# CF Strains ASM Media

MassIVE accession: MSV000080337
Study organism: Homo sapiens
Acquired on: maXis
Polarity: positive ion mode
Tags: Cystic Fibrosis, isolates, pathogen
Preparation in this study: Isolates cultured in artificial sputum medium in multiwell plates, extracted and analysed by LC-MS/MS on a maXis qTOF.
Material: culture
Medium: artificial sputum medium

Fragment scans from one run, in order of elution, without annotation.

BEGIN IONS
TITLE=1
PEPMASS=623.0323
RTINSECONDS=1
287.946 17
289.942 16
331.951 15
351.961 15
393.972 28
413.975 15
415.970 17
455.987 23
475.995 30
477.992 43
540.006 100
541.007 14
558.016 30
623.031 95
END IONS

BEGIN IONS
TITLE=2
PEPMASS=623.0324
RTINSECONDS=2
125.989 7
331.953 14
373.971 8
393.971 10
413.980 15
415.973 18
455.988 18
475.991 10
477.992 25
540.007 100
540.086 9
541.009 9
558.017 22
623.035 100
END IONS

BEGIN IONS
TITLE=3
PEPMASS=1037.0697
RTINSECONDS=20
115.035 19
116.069 100
117.070 11
204.048 7
220.035 8
781.075 7
795.727 7
920.395 5
922.009 91
923.013 16
923.195 6
943.981 40
944.979 8
END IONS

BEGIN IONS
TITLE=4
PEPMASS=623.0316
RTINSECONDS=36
287.949 10
331.957 11
333.955 9
393.970 23
395.961 11
413.975 13
415.971 11
455.988 20
475.993 19
477.988 41
540.006 100
541.010 9
558.016 37
623.033 91
END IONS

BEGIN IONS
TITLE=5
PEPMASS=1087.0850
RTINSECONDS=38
120.085 7
166.087 15
189.071 5
210.055 7
245.102 8
331.162 5
921.896 6
922.009 100
922.133 6
923.016 21
924.019 7
926.993 6
END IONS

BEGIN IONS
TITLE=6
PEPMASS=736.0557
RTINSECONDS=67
115.036 13
131.004 8
166.928 11
224.194 9
412.756 9
512.140 9
519.834 12
566.693 9
578.905 12
605.886 9
631.032 10
644.014 100
645.003 21
645.044 21
END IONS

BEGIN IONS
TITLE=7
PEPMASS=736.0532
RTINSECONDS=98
107.965 11
112.992 11
115.033 13
116.036 11
406.990 11
492.816 11
588.719 11
598.876 17
622.034 20
637.747 11
644.014 100
645.014 16
645.107 11
666.707 12
END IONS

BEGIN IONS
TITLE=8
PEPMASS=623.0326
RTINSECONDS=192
269.939 14
309.958 12
349.959 13
373.964 13
393.964 32
413.979 12
416.957 11
455.988 21
475.997 21
477.985 37
540.006 100
541.009 19
558.022 47
623.033 93
END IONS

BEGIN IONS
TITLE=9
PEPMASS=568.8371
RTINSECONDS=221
86.092 9
92.865 9
130.045 8
152.816 8
178.136 8
184.950 11
213.088 16
213.130 8
230.112 100
231.116 15
244.141 10
282.214 8
387.913 8
469.244 8
END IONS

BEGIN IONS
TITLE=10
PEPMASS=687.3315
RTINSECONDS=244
185.101 17
188.836 14
212.102 48
217.078 36
229.154 96
230.156 27
262.128 14
326.184 15
385.169 17
440.243 100
472.233 18
553.345 16
647.298 19
668.371 17
END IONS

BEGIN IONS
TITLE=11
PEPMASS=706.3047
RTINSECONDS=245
152.053 13
224.138 15
228.979 14
241.005 13
263.137 14
316.819 15
381.115 14
401.056 14
440.266 13
505.245 13
592.220 15
613.125 13
644.010 100
645.017 20
END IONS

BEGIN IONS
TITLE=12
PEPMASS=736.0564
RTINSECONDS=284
115.038 13
326.093 6
370.886 6
397.105 6
570.866 6
586.762 7
597.957 6
612.767 8
620.749 7
622.037 6
628.664 6
644.011 100
645.010 14
646.005 6
END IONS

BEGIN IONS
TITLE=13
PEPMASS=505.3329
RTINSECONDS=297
190.119 10
206.092 11
224.930 11
251.130 12
263.004 10
299.118 11
309.164 10
317.985 9
323.875 9
341.237 9
359.258 11
429.192 10
452.902 11
505.334 100
END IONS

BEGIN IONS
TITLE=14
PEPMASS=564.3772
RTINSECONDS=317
130.997 28
162.019 26
185.164 36
258.866 28
299.073 26
335.948 27
336.068 27
337.100 31
362.856 28
395.020 27
409.938 31
469.189 26
472.061 34
564.380 100
END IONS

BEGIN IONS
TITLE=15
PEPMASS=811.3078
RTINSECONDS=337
130.997 8
256.896 8
296.884 8
299.121 12
359.203 7
389.010 7
409.159 13
410.163 10
425.084 8
425.135 100
426.141 36
427.143 15
428.139 7
768.092 7
END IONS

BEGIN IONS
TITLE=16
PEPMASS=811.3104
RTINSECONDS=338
184.078 13
261.052 14
346.094 11
346.857 12
363.447 13
409.157 19
409.207 12
423.921 14
425.027 11
425.138 100
425.228 11
426.136 36
427.132 19
540.828 11
END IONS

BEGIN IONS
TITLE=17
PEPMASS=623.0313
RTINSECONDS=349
245.937 12
247.936 11
290.925 14
331.953 17
351.961 12
393.970 20
413.977 17
455.987 33
457.981 14
475.992 29
477.991 34
540.006 84
558.018 41
623.033 100
END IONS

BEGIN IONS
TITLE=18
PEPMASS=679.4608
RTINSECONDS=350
173.011 12
196.105 9
217.111 10
293.182 8
333.330 8
354.229 12
473.254 9
512.798 9
549.101 8
565.135 9
608.684 9
621.933 8
622.016 9
679.463 100
END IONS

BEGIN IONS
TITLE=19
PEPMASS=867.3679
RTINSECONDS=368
117.995 8
163.861 11
176.947 8
290.192 8
414.268 8
437.193 23
451.828 9
453.163 100
454.171 18
502.853 10
576.913 10
645.012 10
673.877 8
753.486 11
END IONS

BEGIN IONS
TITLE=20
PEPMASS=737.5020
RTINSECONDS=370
115.036 17
117.956 9
163.022 9
175.122 11
184.076 10
242.288 8
294.894 10
437.190 29
438.195 15
454.189 9
568.740 8
644.018 21
645.008 8
737.500 100
END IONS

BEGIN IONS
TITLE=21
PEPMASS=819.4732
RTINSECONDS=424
184.071 55
293.785 9
321.142 14
399.248 7
421.233 100
421.298 8
422.239 24
423.245 8
548.877 10
646.309 8
654.069 8
686.958 8
765.048 7
801.046 7
END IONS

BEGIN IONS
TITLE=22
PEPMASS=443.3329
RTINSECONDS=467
85.061 11
107.965 14
108.093 12
154.974 12
184.076 12
203.101 10
283.140 14
283.268 12
288.139 14
330.216 12
333.860 12
340.325 16
341.318 11
443.333 100
END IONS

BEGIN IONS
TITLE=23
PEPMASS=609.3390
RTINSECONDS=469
44.973 6
105.113 6
164.944 7
184.077 5
187.084 6
239.241 7
308.751 6
313.143 6
323.224 6
371.184 6
373.186 5
467.369 11
467.429 6
609.341 100
END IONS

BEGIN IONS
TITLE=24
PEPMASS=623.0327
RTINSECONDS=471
123.997 11
184.072 16
311.951 9
331.958 16
393.979 24
413.974 13
455.988 10
475.999 18
477.989 22
478.970 12
540.005 100
541.013 12
558.020 23
623.031 80
END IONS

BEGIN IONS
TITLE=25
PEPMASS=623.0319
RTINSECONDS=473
268.979 10
287.949 13
331.955 16
351.960 18
413.979 21
415.970 10
455.986 25
457.982 13
458.984 9
477.992 28
540.007 100
541.006 23
558.016 19
623.033 73
END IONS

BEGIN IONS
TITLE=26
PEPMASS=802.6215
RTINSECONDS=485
104.107 8
124.997 10
140.909 9
184.072 100
184.110 8
185.077 8
264.266 8
326.937 9
490.220 9
659.591 9
659.601 9
661.627 23
662.618 11
736.007 9
END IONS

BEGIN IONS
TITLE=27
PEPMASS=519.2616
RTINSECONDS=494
121.099 7
251.048 27
256.969 9
283.268 11
307.109 16
314.862 7
316.179 7
317.103 7
319.308 9
363.170 20
364.178 10
364.687 10
516.879 9
519.258 100
END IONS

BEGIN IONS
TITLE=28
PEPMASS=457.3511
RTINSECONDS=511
81.068 10
109.096 11
125.128 11
168.080 24
175.096 13
184.067 10
185.074 11
189.112 11
228.886 10
345.203 12
379.309 12
381.329 12
402.096 15
457.349 100
END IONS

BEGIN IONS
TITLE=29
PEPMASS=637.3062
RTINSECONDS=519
215.144 11
227.040 13
231.080 11
233.169 11
239.046 12
337.028 18
339.290 14
393.087 29
525.174 41
527.192 15
581.242 100
582.244 55
583.238 18
637.308 21
END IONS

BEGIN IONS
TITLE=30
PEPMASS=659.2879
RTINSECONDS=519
106.045 19
120.970 13
144.067 13
147.067 15
237.228 13
267.264 13
274.093 15
350.264 18
383.144 13
429.098 13
454.176 13
521.455 20
583.255 13
659.283 100
END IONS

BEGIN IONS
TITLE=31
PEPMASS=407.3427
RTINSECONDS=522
98.979 11
135.113 10
153.126 8
154.070 9
182.086 24
184.072 32
185.083 13
262.145 11
264.271 15
265.272 9
268.272 9
281.081 10
287.206 8
407.342 100
END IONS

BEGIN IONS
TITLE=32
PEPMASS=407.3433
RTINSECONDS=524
96.080 11
98.979 12
125.004 12
131.084 12
151.111 10
182.079 9
184.073 57
195.096 9
223.095 9
260.791 8
262.254 11
264.266 24
265.265 10
407.341 100
END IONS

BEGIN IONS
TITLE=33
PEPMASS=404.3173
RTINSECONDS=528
103.053 53
120.079 87
124.996 37
135.134 51
166.088 100
182.082 68
184.072 73
264.265 34
265.276 34
331.293 38
356.211 38
367.323 42
402.275 46
402.311 39
END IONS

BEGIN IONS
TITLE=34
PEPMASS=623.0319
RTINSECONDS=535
184.074 30
264.267 13
291.934 22
351.960 25
393.975 14
413.973 17
415.974 16
455.988 15
475.992 20
477.985 38
478.989 13
540.004 100
558.020 32
623.031 94
END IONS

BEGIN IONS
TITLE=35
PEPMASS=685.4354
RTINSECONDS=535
135.114 10
184.073 36
214.040 11
251.180 9
349.185 9
361.206 12
413.269 11
446.855 10
497.110 13
547.472 10
665.443 9
673.504 10
683.460 12
685.435 100
END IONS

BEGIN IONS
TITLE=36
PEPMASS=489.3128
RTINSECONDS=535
123.115 10
133.101 12
136.085 11
162.087 11
170.102 9
227.169 12
265.262 9
267.022 9
313.263 9
335.897 9
362.148 9
405.234 9
433.262 9
489.312 100
END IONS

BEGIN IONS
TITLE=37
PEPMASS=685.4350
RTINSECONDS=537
108.058 12
126.060 10
177.117 10
184.072 39
210.182 13
221.228 10
307.115 12
480.250 13
487.399 10
547.472 11
552.338 23
564.151 10
664.620 10
685.440 100
END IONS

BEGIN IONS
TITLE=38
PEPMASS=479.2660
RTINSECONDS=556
103.053 11
143.174 10
169.052 14
170.058 10
191.173 15
195.060 13
217.199 12
218.219 12
259.240 16
319.102 11
339.246 10
358.360 10
359.286 10
479.268 100
END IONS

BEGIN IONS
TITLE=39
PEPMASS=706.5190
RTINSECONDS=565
117.091 5
175.129 13
184.074 100
235.111 6
342.207 9
370.182 7
547.472 5
563.493 6
564.539 6
579.432 6
622.022 5
703.562 11
704.504 7
704.577 8
END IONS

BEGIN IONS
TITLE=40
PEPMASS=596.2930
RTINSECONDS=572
102.094 25
111.038 11
153.099 13
213.004 14
242.143 12
258.153 12
310.311 48
327.338 26
463.304 14
497.281 30
497.317 19
515.439 12
594.462 12
596.295 100
END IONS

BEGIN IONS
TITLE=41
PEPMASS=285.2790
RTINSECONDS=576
93.068 11
131.120 10
145.102 11
146.059 46
147.067 30
175.063 100
176.068 11
186.053 81
188.070 41
198.115 11
200.081 11
201.162 12
202.090 11
212.876 12
END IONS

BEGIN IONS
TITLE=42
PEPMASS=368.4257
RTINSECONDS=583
93.073 13
114.110 13
169.090 14
183.189 13
184.070 11
188.148 11
193.080 11
213.997 12
215.147 13
264.273 15
284.289 12
324.324 16
366.300 21
368.424 100
END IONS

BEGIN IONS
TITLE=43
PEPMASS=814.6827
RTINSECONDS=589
184.074 100
185.077 9
199.129 8
284.004 9
616.610 9
617.599 9
632.628 11
634.606 24
635.634 13
796.664 21
797.667 19
810.642 9
811.663 9
812.535 11
END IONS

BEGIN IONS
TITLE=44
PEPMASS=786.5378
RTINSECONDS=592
115.075 8
117.089 19
175.132 25
184.073 100
186.122 15
215.147 11
233.174 10
244.161 10
244.181 9
664.452 13
690.641 9
782.566 9
784.571 11
786.544 20
END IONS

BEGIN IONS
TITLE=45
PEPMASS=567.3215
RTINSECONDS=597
262.103 18
281.291 28
282.280 89
283.286 18
299.308 23
300.308 19
309.320 25
310.312 92
311.313 23
312.312 21
327.339 20
425.397 83
426.403 24
567.319 100
END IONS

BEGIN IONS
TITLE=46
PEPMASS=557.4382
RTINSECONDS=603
87.043 10
97.097 9
121.101 10
149.026 11
170.115 12
170.977 10
181.083 9
305.261 10
325.325 9
389.189 10
439.424 15
519.245 10
554.292 10
557.436 100
END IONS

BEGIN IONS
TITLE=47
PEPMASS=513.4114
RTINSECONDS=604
75.043 12
83.083 14
88.077 12
101.055 11
123.080 12
195.001 11
256.268 24
281.294 17
283.264 12
301.805 11
336.808 23
457.277 15
510.423 13
513.410 100
END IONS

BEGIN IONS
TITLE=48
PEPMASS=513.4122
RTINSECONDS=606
105.066 18
109.104 19
133.101 24
154.107 19
175.151 20
255.124 23
256.300 21
282.034 18
283.264 46
360.285 18
415.795 23
440.992 19
457.283 23
513.413 100
END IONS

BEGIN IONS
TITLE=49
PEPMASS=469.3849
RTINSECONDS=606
96.080 16
123.113 15
135.124 16
162.046 14
226.211 17
239.154 19
254.245 17
273.241 14
283.147 16
294.791 14
382.354 15
450.323 14
467.343 16
469.388 100
END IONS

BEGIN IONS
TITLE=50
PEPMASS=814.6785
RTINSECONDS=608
87.041 18
117.090 17
175.131 23
176.128 11
184.073 100
186.122 11
233.173 13
244.162 11
264.272 18
266.283 10
313.200 12
487.368 10
616.604 34
634.597 14
END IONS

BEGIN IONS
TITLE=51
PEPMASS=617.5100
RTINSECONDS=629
151.109 42
204.975 36
264.271 70
265.282 43
360.939 37
375.960 36
393.343 39
393.973 56
455.996 43
540.013 98
540.997 38
558.022 84
559.521 100
617.510 50
END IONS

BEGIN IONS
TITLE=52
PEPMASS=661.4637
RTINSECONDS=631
195.098 12
232.209 10
264.266 21
343.116 11
401.239 12
405.224 16
489.356 19
490.365 12
523.468 68
551.330 16
591.500 12
607.390 14
659.485 14
661.460 100
END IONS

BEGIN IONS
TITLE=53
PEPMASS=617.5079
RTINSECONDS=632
125.024 40
131.961 41
232.921 35
238.964 44
289.936 45
291.946 40
329.956 42
477.988 67
540.008 100
558.011 71
559.531 48
573.364 46
614.563 36
615.494 42
END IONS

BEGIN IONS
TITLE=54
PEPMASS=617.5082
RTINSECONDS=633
101.061 35
174.048 41
264.266 39
283.207 34
393.963 40
415.971 40
477.980 61
514.983 41
540.002 100
558.020 36
559.516 59
573.366 37
612.933 34
615.571 76
END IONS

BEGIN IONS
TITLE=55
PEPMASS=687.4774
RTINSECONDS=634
107.969 9
164.007 13
237.217 9
280.257 10
311.259 10
316.154 9
405.224 9
516.369 12
523.469 13
549.484 100
550.484 23
654.323 9
685.422 9
687.475 21
END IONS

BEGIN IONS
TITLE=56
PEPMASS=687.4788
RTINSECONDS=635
81.068 25
85.101 18
120.961 27
135.114 19
164.007 50
196.111 18
237.221 27
239.243 21
257.075 18
493.386 21
545.486 20
549.487 100
550.491 29
687.482 32
END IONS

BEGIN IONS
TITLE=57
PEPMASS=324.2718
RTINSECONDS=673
99.011 6
100.020 9
112.020 11
113.026 5
126.038 11
210.883 6
213.088 5
220.883 8
231.018 6
260.230 5
272.109 5
282.309 7
284.303 6
324.273 100
END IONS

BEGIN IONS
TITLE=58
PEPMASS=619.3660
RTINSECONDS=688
244.978 38
262.253 38
264.263 37
353.952 37
371.985 44
383.019 35
413.993 57
451.338 44
475.998 40
477.995 100
540.008 96
558.019 65
558.026 73
619.372 95
END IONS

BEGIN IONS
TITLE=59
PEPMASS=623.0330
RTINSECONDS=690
264.266 22
269.302 24
353.956 40
393.968 34
455.994 28
475.986 28
477.997 49
495.267 22
540.003 96
558.022 29
559.028 22
620.366 33
621.415 27
623.032 100
END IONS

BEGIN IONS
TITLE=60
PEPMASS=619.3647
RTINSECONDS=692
105.985 21
148.959 17
157.087 18
264.274 22
312.012 28
370.346 18
373.893 20
455.988 28
457.982 30
477.996 24
540.006 38
541.007 18
573.366 22
619.357 100
END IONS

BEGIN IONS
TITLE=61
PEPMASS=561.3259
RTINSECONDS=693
82.948 16
158.959 14
225.104 16
274.188 15
282.289 27
310.313 25
327.340 33
357.206 15
402.017 14
417.175 16
521.332 17
559.384 42
559.518 23
561.326 100
END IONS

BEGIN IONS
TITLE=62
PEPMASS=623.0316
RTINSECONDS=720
168.056 25
289.961 26
393.971 37
394.978 28
413.959 27
415.972 27
475.996 34
477.994 44
481.802 36
540.004 89
558.026 44
619.368 29
620.359 42
623.031 100
END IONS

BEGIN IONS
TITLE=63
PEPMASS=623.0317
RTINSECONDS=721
197.114 20
310.927 19
312.015 20
336.414 20
395.970 19
415.965 36
477.989 94
540.005 100
558.012 28
559.397 20
619.355 33
620.367 40
620.962 21
623.027 46
END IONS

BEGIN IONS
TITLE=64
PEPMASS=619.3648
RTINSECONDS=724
156.135 24
208.984 21
245.928 22
333.951 34
342.310 22
350.992 21
351.961 22
475.977 29
477.982 35
540.005 87
540.162 21
573.368 27
616.562 24
619.366 100
END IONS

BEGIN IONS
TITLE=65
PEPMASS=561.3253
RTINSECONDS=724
90.976 20
101.864 14
169.059 16
327.338 14
429.130 13
457.283 24
515.319 16
516.327 21
523.390 13
558.555 21
559.385 100
559.448 23
559.516 20
561.321 68
END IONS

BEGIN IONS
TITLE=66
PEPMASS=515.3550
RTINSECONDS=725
84.087 17
102.093 14
179.027 11
233.869 15
256.263 14
284.262 21
349.000 12
357.146 12
420.360 10
426.797 12
512.488 13
512.519 11
513.405 13
515.357 100
END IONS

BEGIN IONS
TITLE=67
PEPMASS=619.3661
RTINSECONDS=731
116.081 21
248.987 18
269.943 19
289.943 19
351.967 23
393.969 28
416.003 19
476.023 22
478.007 26
540.018 25
558.020 28
558.491 18
574.344 20
619.370 100
END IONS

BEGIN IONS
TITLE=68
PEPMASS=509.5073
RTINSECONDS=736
148.983 16
177.120 13
200.199 12
250.186 12
253.268 13
254.249 100
256.265 14
282.276 20
283.264 13
284.303 14
293.132 14
326.273 14
371.181 13
381.803 14
END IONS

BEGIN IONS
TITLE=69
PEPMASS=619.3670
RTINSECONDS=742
140.044 21
191.960 24
245.941 32
256.951 20
413.986 24
455.993 20
477.033 22
477.998 28
511.265 24
540.008 35
558.012 28
572.654 21
573.368 20
619.371 100
END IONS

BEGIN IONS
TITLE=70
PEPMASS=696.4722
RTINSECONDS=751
117.090 22
229.141 17
273.184 17
400.243 13
411.315 13
415.231 15
432.186 13
471.218 14
551.529 12
560.498 100
561.499 61
599.507 13
693.453 14
694.627 12
END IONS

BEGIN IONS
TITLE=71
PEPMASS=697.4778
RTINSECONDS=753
90.976 9
117.094 8
143.109 8
317.294 8
331.181 10
387.223 9
395.348 10
481.353 10
560.504 100
561.505 73
562.511 11
616.481 10
635.545 9
694.512 13
END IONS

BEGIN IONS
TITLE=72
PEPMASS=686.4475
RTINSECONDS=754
89.058 13
161.134 13
164.006 16
175.141 15
191.900 12
207.207 15
280.118 12
385.299 12
550.493 13
558.138 15
560.500 100
561.499 37
643.443 20
683.538 24
END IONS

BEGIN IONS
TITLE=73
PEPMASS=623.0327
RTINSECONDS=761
181.083 37
264.266 45
310.003 28
331.948 49
340.367 26
347.004 29
367.307 26
393.976 26
477.990 57
540.007 100
558.016 45
620.371 27
621.491 31
623.027 45
END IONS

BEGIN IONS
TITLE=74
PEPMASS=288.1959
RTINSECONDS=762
88.071 10
119.088 11
130.065 10
146.059 15
147.068 19
155.059 9
175.063 39
176.067 12
184.167 9
186.054 38
188.070 16
200.066 14
286.182 18
288.193 100
END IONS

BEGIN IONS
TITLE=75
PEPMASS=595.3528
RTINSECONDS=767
101.067 15
133.083 15
199.152 12
309.328 29
310.311 38
311.308 30
312.318 13
327.338 26
463.771 13
537.394 100
538.400 33
539.397 12
593.595 22
593.702 12
END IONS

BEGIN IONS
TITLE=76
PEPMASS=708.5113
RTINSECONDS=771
356.035 13
386.220 15
439.197 14
440.202 13
495.270 41
496.267 26
551.326 59
552.334 46
607.395 67
608.393 28
609.424 19
663.450 100
664.459 35
705.442 13
END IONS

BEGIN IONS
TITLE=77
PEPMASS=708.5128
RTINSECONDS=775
184.073 11
439.208 15
440.213 7
495.268 60
496.272 19
551.329 69
552.331 36
552.435 11
607.391 100
608.397 63
609.392 14
662.701 8
663.452 77
664.457 62
END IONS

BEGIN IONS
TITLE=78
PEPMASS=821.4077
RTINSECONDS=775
145.121 14
158.151 12
158.188 12
159.193 11
161.107 11
162.105 13
163.089 14
184.078 15
264.177 11
608.381 10
685.437 100
686.440 21
687.442 19
785.512 13
END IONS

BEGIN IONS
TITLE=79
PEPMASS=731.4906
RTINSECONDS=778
161.084 7
264.173 6
365.204 4
452.763 5
572.026 6
585.434 4
660.592 5
685.430 15
686.439 100
686.528 5
686.657 5
687.440 62
688.443 20
689.450 6
END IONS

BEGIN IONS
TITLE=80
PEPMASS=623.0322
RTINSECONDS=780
113.132 38
196.128 32
264.215 30
264.266 64
282.281 36
312.297 30
351.958 33
417.301 30
455.245 30
477.992 41
537.387 31
573.396 32
620.360 66
623.025 100
END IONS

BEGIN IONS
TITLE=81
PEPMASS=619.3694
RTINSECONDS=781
186.085 15
204.970 15
240.963 16
246.933 22
264.267 21
285.958 15
290.256 15
397.418 17
415.970 19
478.984 15
540.004 35
573.360 16
574.362 18
619.367 100
END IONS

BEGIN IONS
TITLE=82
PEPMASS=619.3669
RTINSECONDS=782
89.056 34
115.081 34
208.112 47
284.816 41
287.948 61
413.965 35
475.990 33
477.994 38
537.390 71
540.009 54
558.014 47
573.362 51
616.576 64
619.366 100
END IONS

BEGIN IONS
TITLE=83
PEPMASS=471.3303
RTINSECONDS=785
115.964 15
143.041 15
226.915 17
284.283 14
285.121 12
286.257 13
293.983 9
311.307 20
343.209 19
387.237 11
425.289 17
469.310 14
469.384 10
471.331 100
END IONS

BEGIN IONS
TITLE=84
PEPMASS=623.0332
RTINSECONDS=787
226.953 25
245.116 29
264.266 49
294.942 26
327.981 35
456.986 28
475.995 26
477.987 74
540.006 91
541.115 26
619.378 34
619.596 32
620.367 58
623.032 100
END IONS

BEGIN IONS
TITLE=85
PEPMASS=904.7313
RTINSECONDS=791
124.086 44
206.144 8
242.285 100
243.285 16
246.245 8
247.166 42
273.199 8
283.018 16
362.930 10
607.387 12
663.453 15
664.454 8
667.473 9
734.468 10
END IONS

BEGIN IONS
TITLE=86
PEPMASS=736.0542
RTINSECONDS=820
115.041 10
125.115 11
437.909 11
438.837 14
480.891 11
522.830 10
559.528 11
601.788 10
604.410 15
616.802 13
627.801 10
644.011 100
645.018 24
691.734 12
END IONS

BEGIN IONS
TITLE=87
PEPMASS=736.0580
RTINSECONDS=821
115.034 18
116.038 9
167.018 11
386.048 9
460.489 11
502.523 9
502.853 12
560.083 11
560.841 11
580.686 11
622.029 11
640.329 9
644.013 100
645.014 28
END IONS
